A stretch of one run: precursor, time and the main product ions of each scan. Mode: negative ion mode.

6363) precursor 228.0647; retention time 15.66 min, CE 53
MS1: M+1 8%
      M/Z abundance
===================
  59.0830        11
  78.9594       100
  91.9890        16
 218.8673        14

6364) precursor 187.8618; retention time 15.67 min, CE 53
      M/Z abundance
===================
  61.9884       100
 104.9200        15
 127.8733        15
 139.9514        17
 141.8694        69
 143.1284        16
 159.8799        34

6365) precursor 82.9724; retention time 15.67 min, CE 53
      M/Z abundance
===================
  60.3768       100
  80.7927        97

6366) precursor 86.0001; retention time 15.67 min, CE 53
      M/Z abundance
===================
  50.5014        23
  56.2185        28
  66.5050        31
  86.0002       100

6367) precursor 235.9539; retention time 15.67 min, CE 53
      M/Z abundance
===================
  57.9822         8
  61.9883       100
  91.9919        30
 130.8625         9

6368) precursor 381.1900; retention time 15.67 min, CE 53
      M/Z abundance
===================
  91.9914        83
 117.0444        72
 232.1219        91
 328.3401       100

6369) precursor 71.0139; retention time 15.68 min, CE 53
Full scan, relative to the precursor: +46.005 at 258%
      M/Z abundance
===================
  71.0139       100

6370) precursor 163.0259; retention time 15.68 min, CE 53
      M/Z abundance
===================
  61.9883       100
  64.0540        47
  91.9917        86
  92.2003        55
 113.4896        62
 129.6332        51

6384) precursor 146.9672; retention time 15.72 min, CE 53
      M/Z abundance
===================
  61.9884       100

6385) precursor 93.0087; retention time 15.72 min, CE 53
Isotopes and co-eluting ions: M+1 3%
      M/Z abundance
===================
  66.5839        87
  67.5250        97
  69.3353        97
  75.8766        92
  76.3639       100
  79.4484        91

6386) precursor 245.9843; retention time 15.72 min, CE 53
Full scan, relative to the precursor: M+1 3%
      M/Z abundance
===================
  61.9883       100
  87.2469         2
 180.5977         3
 194.1765         2

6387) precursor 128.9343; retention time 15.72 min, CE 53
      M/Z abundance
===================
  50.4507        19
  56.2120        17
  78.0949        19
  84.9436       100
  93.9783        17
 103.5931        16

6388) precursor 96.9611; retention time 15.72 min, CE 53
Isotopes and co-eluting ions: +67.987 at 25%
      M/Z abundance
===================
  78.9594        21
  79.9577        37
  91.9910         3
  96.9611       100

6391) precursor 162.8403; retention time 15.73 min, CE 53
      M/Z abundance
===================
  69.9544        81
  87.9992        94
 119.9081       100
 162.8405        94

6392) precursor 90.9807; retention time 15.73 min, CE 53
      M/Z abundance
===================
  60.3182       100

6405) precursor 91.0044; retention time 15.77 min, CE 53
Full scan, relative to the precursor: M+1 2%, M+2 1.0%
      M/Z abundance
===================
  50.3777        75
  51.6428        77
  67.1336        73
  69.8635        91
  72.7608        86
  73.5707       100
  74.2859        90
  75.1273        86
  78.8398        81

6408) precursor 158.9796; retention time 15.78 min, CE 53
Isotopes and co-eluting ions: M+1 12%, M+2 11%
      M/Z abundance
===================
  57.0775        15
  68.9958        19
 102.9899        93
 130.9851       100

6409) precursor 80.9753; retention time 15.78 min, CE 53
      M/Z abundance
===================
  51.1171        70
  51.1741        81
  78.0392       100

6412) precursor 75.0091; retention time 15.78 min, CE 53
      M/Z abundance
===================
  53.3587        12
  66.6798        13
  75.0090       100

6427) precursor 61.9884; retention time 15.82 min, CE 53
      M/Z abundance
===================
  61.9883       100

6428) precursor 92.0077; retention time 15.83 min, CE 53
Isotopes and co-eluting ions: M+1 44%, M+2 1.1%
      M/Z abundance
===================
  54.5955        88
  61.7275        86
  80.9330       100

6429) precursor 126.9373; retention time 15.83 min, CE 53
      M/Z abundance
===================
  51.0313         8
  67.3090         9
  82.9466       100
  84.7103         9
  89.1490        10
  91.9917        11

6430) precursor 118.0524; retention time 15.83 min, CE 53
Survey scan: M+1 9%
      M/Z abundance
===================
  72.0095        28
  74.0253       100
  91.9913        41
  92.1173        25
 118.0521        43

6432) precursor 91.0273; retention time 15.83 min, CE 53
      M/Z abundance
===================
  63.1738        87
  65.4111        80
  70.9189        88
  91.0257       100

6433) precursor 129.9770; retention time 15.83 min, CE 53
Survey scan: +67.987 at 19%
      M/Z abundance
===================
  54.0983         8
  61.9884       100
  91.9912        27
 117.6778        10

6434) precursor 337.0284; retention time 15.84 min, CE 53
      M/Z abundance
===================
  52.0413        30
  69.9736        37
  88.0616        36
  91.9904       100
 119.8371        37
 128.0130        34
 133.0538        36
 252.9755        36

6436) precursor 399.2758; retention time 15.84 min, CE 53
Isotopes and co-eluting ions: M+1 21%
      M/Z abundance
===================
  88.9170        23
  89.0090        27
  90.0339        24
  91.9908       100
 142.0236        27
 142.8945        29
 169.0067        28
 256.7506        32

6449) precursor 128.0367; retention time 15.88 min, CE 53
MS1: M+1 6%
      M/Z abundance
===================
  68.9228        10
  91.9913        12
  99.1297        11
 128.0368       100

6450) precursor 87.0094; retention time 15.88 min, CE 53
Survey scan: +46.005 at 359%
      M/Z abundance
===================
  72.2326        81
  84.4366        77
  87.0095       100

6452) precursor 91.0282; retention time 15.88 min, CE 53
      M/Z abundance
===================
  51.7360        82
  54.8489        90
  61.2538       100
  75.1324        92
  84.0948        99

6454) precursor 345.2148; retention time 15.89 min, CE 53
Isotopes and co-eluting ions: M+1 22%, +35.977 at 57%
      M/Z abundance
===================
  53.9171        38
  91.9907       100
 145.0998        64
 201.9731        54

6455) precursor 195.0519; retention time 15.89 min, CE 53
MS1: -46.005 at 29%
      M/Z abundance
===================
  54.0062        55
  62.8851        61
  63.0553        58
  64.0516        72
  91.9923       100
 104.0873        74
 104.8570        64
 117.0685        62

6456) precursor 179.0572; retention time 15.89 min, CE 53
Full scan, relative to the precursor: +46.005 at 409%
      M/Z abundance
===================
  58.9594        95
  66.0078        95
  79.0682       100
  86.9884        97
  95.9849       100

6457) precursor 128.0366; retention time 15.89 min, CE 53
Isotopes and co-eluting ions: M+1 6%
      M/Z abundance
===================
  84.9437       100
  91.0592        33
  91.9879        68
  91.9935        57

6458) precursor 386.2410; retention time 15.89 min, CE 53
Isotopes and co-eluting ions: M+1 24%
      M/Z abundance
===================
  91.9888       100
  91.9944        67
 103.9449        32
 194.1514        34
 307.2701        39
 315.8168        37

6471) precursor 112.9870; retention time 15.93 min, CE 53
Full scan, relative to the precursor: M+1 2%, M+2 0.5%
      M/Z abundance
===================
  68.9959       100
 112.9868         3

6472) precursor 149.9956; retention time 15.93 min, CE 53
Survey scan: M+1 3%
      M/Z abundance
===================
  63.9278        69
  91.9889       100
 106.0059        90
 114.1296        88

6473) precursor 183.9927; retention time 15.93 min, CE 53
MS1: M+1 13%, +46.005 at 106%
      M/Z abundance
===================
  68.9958       100
  69.9992        44
  74.9270         7
 113.9903        12
 119.0592         9
 166.1804         8

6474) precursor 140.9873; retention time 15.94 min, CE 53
      M/Z abundance
===================
  51.9158        54
  52.8943        56
  67.8750        69
  74.4611        66
  91.9909       100
 103.3802        68
 112.2947        72

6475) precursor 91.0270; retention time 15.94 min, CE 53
      M/Z abundance
===================
  50.7108        74
  58.1381        89
  58.8612        85
  63.0964       100

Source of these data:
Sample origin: Mus musculus
MS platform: Thermo Q Exactive Orbitrap
Material: duodenum intestinal content
Sample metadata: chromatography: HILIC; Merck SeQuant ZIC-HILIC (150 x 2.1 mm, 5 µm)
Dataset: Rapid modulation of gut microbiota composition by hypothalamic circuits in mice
